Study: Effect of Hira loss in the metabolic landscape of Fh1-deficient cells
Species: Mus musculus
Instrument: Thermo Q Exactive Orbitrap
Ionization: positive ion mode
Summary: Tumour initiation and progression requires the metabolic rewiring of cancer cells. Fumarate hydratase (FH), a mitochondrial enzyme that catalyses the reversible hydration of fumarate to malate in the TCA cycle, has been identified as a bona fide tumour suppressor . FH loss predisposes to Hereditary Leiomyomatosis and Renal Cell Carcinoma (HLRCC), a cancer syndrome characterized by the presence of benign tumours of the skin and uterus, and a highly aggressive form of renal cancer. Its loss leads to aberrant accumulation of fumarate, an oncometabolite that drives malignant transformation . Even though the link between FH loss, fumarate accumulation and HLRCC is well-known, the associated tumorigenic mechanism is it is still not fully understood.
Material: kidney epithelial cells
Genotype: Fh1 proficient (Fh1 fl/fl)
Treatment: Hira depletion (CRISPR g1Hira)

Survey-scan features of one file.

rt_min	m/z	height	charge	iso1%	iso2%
3.37	137.046	7.9e5	-	-	-
3.37	224.185	2.2e5	-	-	-
3.39	212.084	1.8e6	-	-	-
3.39	294.154	7.2e5	-	-	-
3.39	189.073	4.2e5	-	-	-
3.39	261.144	2.4e5	-	-	-
3.41	405.200	7.8e5	-	-	-
3.41	120.074	5.7e5	-	-	-
3.41	420.168	3.3e5	-	-	-
3.41	79.054	3.3e5	-	-	-
3.41	212.074	2.8e5	-	-	-
3.43	144.081	2.5e6	-	-	-
3.43	120.076	1.8e6	-	-	-
3.43	404.217	9.0e5	-	-	-
3.43	237.087	6.8e5	-	-	-
3.43	492.087	6.6e5	-	-	-
3.43	758.567	4.8e5	1	55	-
3.43	332.169	4.8e5	-	-	-
3.43	120.072	4.6e5	-	-	-
3.43	91.054	4.3e5	-	-	-
3.43	410.183	3.7e5	-	-	-
3.45	77.038	9.4e5	-	-	-
3.45	438.178	7.3e5	-	-	-
3.45	331.165	6.8e5	-	-	-
3.45	732.552	6.3e5	1	64	-
3.45	121.065	6.3e5	-	-	-
3.47	494.083	6.9e5	-	-	-
3.47	148.075	6.9e5	-	-	-
3.47	104.061	2.3e5	-	-	-
3.49	107.049	1.6e6	-	-	-
3.49	270.148	9.1e5	-	-	-
3.49	506.205	8.0e5	-	-	-
3.49	505.221	7.0e5	-	-	-
3.49	161.107	4.9e5	-	-	-
3.49	119.073	4.8e5	-	-	-
3.49	393.202	4.2e5	-	-	-
3.51	422.183	8.5e5	-	-	-
3.51	378.177	8.2e5	-	-	-
3.51	77.038	8.1e5	-	-	-
3.51	91.054	7.3e5	-	-	-
